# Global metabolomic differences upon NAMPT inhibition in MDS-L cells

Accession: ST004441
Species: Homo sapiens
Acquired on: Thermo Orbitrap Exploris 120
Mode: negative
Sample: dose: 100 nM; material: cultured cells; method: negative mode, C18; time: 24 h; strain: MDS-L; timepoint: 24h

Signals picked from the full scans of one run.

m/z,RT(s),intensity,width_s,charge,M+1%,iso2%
533.455,184,3.0e5,2,1,33,-
323.220,184,2.7e5,3,1,20,-
395.151,184,1.8e5,3,-,-,-
313.192,184,1.7e5,3,-,-,-
495.318,184,1.6e5,3,1,28,-
301.239,184,1.5e5,2,1,23,-
340.210,184,1.2e5,3,-,-,-
569.329,184,9.1e4,10,-,-,-
789.592,184,6.0e4,2,1,47,-
201.040,184,4.0e4,10,-,-,-
128.942,184,3.9e4,2,-,-,-
122.024,184,3.7e4,9,-,-,-
807.602,185,6.9e4,3,1,69,-
115.004,185,5.3e4,9,-,-,-
646.578,185,5.2e4,2,-,-,-
632.562,185,4.1e4,1,-,-,-
211.988,185,3.8e4,2,-,-,-
135.971,185,1.1e5,24,-,-,-
561.438,185,1.1e5,3,-,-,-
241.072,185,9.9e4,2,-,-,-
116.893,185,5.2e4,7,-,-,-
136.893,185,5.0e4,18,-,-,-
145.027,185,4.0e4,13,-,-,-
181.014,185,3.8e4,2,-,-,-
253.217,185,3.7e4,6,-,-,-
84.009,185,2.9e4,10,-,-,-
283.119,185,2.9e4,2,-,-,-
307.195,185,2.9e4,2,-,-,-
537.384,185,1.8e5,36,-,-,-
131.035,185,8.3e4,26,-,-,-
511.248,185,5.1e4,25,-,-,-
155.071,185,4.8e4,3,-,-,-
654.441,185,4.1e4,6,-,-,-
288.778,185,3.4e4,4,-,-,-
398.230,185,2.8e4,3,-,-,-
99.926,185,3.3e5,9,-,-,-
596.348,185,5.8e4,4,1,52,-
289.093,185,4.2e4,12,-,-,-
572.482,185,4.2e4,6,-,-,-
149.945,185,3.9e4,4,-,-,-
419.239,185,3.8e4,3,-,-,-
747.518,185,3.4e4,9,-,-,-
731.436,185,2.8e4,4,-,-,-
120.032,186,1.7e5,124,-,-,-
169.051,186,6.0e4,4,-,-,-
113.061,186,4.1e4,11,-,-,-
130.957,186,4.3e4,3,-,-,-
429.289,186,4.2e4,3,-,-,-
515.282,186,3.3e4,3,-,-,-
276.054,186,3.3e4,3,-,-,-
327.254,186,3.0e4,4,-,-,-
377.236,186,1.4e5,2,-,-,-
363.252,186,1.3e5,3,1,38,-
755.641,186,7.1e4,3,1,64,-
242.176,186,4.6e4,9,-,-,-
421.166,186,4.1e4,2,-,-,-
285.207,186,3.1e4,2,-,-,-
760.512,187,4.5e4,13,-,-,-
73.030,187,4.0e4,6,-,-,-
570.331,187,3.6e4,17,-,-,-
85.004,187,5.6e4,6,-,-,-
227.129,187,4.7e4,6,-,-,-
283.255,187,5.0e4,2,-,-,-
349.236,187,5.0e4,2,-,-,-
687.578,187,3.5e4,4,-,-,-
197.022,187,3.2e4,9,-,-,-
468.282,187,5.3e4,12,-,-,-
185.046,188,5.3e4,6,-,-,-
181.018,188,3.6e4,6,-,-,-
521.334,188,2.9e4,2,-,-,-
313.239,188,2.8e4,3,-,-,-
679.547,188,4.0e4,3,-,-,-
412.299,188,3.8e4,15,-,-,-
402.270,188,3.5e4,5,-,-,-
246.106,188,3.2e4,3,-,-,-
539.326,188,2.9e4,3,-,-,-
534.354,188,6.6e4,5,-,-,-
653.459,188,5.3e4,4,-,-,-
580.360,188,4.9e4,3,-,-,-
199.098,188,4.7e4,8,-,-,-
459.351,188,4.3e4,4,-,-,-
320.190,188,4.0e4,4,-,-,-
162.866,188,3.8e4,3,-,-,-
365.137,188,3.6e4,2,-,-,-
116.953,188,3.5e4,8,-,-,-
223.798,188,3.4e4,3,-,-,-
169.087,188,2.9e4,1,-,-,-
98.025,188,5.2e4,1,-,-,-
225.113,188,3.4e4,3,-,-,-
215.051,188,3.1e4,4,-,-,-
345.028,188,3.1e4,3,-,-,-
398.230,188,3.0e4,3,-,-,-
116.949,188,2.8e4,8,-,-,-
116.972,189,1.3e5,24,-,-,-
437.347,189,4.5e4,10,-,-,-
212.999,189,4.5e4,6,-,-,-
145.027,189,4.2e4,9,-,-,-
571.326,189,3.8e4,4,-,-,-
116.911,189,3.6e4,12,-,-,-
116.910,189,3.6e4,16,-,-,-
83.050,189,3.3e4,6,-,-,-
426.314,189,6.4e4,6,-,-,-
392.284,189,3.5e4,2,-,-,-
551.363,189,4.9e4,5,-,-,-
429.289,189,4.6e4,1,-,-,-
731.437,189,3.5e4,3,-,-,-
116.905,189,3.4e4,4,-,-,-
317.161,189,3.4e4,3,-,-,-
671.299,189,3.0e4,2,-,-,-
134.047,189,2.9e4,3,-,-,-
243.160,190,4.8e4,6,-,-,-
66.018,190,4.7e4,15,-,-,-
868.607,190,3.3e4,4,-,-,-
213.113,190,2.8e4,2,-,-,-
94.981,190,1.4e5,32,-,-,-
702.597,190,5.6e4,4,-,-,-
612.385,190,4.7e4,6,-,-,-
567.190,190,4.5e4,10,-,-,-
297.244,190,4.3e4,6,-,-,-
207.012,190,3.5e4,8,-,-,-
417.322,190,7.9e4,2,-,-,-
393.278,190,4.3e4,3,-,-,-
269.103,190,3.3e4,3,-,-,-
404.267,190,3.0e4,2,-,-,-
403.307,190,2.9e4,2,-,-,-
366.221,190,5.9e4,5,-,-,-
508.274,190,4.2e4,11,-,-,-
136.991,190,3.7e4,2,-,-,-
487.268,190,3.2e4,3,-,-,-
116.946,190,3.0e4,5,-,-,-
169.087,190,2.9e4,1,-,-,-
513.355,191,3.8e4,3,-,-,-
373.297,191,3.4e4,4,-,-,-
515.282,191,2.8e4,3,-,-,-
171.048,191,2.8e4,5,-,-,-
158.912,191,4.2e4,6,-,-,-
137.024,191,3.9e4,7,-,-,-
443.260,191,3.5e4,9,-,-,-
313.079,191,4.5e4,2,-,-,-
84.009,191,4.1e4,8,-,-,-
329.161,191,4.0e4,5,-,-,-
285.098,191,3.8e4,10,-,-,-
343.886,191,3.8e4,3,-,-,-
122.024,191,3.5e4,9,-,-,-
215.129,191,2.9e4,4,-,-,-
201.040,191,2.8e4,4,-,-,-
130.957,191,4.5e4,8,-,-,-
276.054,191,4.2e4,5,-,-,-
96.009,191,3.8e4,8,-,-,-
211.134,191,3.7e4,5,-,-,-
301.129,191,3.7e4,10,-,-,-
79.018,191,3.3e4,4,-,-,-
211.988,191,3.2e4,10,-,-,-
223.020,191,3.1e4,4,-,-,-
590.339,191,3.1e4,2,-,-,-
121.016,191,3.0e4,3,-,-,-
138.020,191,3.0e4,4,-,-,-
128.933,192,4.4e4,3,-,-,-
165.041,192,3.6e4,3,-,-,-
145.039,192,3.5e4,4,-,-,-
307.264,192,5.2e4,4,-,-,-
128.942,192,4.4e4,7,-,-,-
234.820,192,3.1e4,3,-,-,-
211.061,192,3.0e4,5,-,-,-
115.921,192,6.7e4,1,-,-,-
217.108,192,3.8e4,8,-,-,-
116.946,192,3.5e4,6,-,-,-
239.060,192,3.4e4,3,-,-,-
269.212,192,3.4e4,6,-,-,-
429.289,192,3.0e4,7,-,-,-
83.050,192,2.9e4,8,-,-,-
71.014,193,3.7e4,18,-,-,-
521.387,193,3.5e4,3,-,-,-
392.284,193,3.5e4,6,-,-,-
320.190,193,3.2e4,3,-,-,-
411.094,193,3.0e4,3,-,-,-
116.963,193,4.3e4,8,-,-,-
241.996,193,4.2e4,5,-,-,-
116.952,193,3.7e4,3,-,-,-
306.197,193,3.7e4,2,-,-,-
113.024,193,3.6e4,10,-,-,-
213.113,193,3.5e4,2,-,-,-
253.217,193,3.5e4,8,-,-,-
711.479,193,3.2e4,4,-,-,-
99.926,193,3.1e5,5,-,-,-
538.377,193,4.3e4,4,-,-,-
329.124,194,2.9e4,2,-,-,-
539.326,194,3.5e4,2,-,-,-
223.020,194,3.6e4,4,-,-,-
227.129,194,3.8e4,4,-,-,-
255.197,194,3.3e4,2,-,-,-
580.360,194,3.1e4,4,-,-,-
459.351,195,3.9e4,4,-,-,-
571.326,195,3.9e4,4,-,-,-
536.406,195,3.2e4,12,-,-,-
599.544,195,9.8e4,3,1,53,-
317.124,195,4.2e4,10,-,-,-
817.579,195,3.2e4,10,-,-,-
202.970,195,3.2e4,5,-,-,-
377.300,195,1.0e5,4,-,-,-
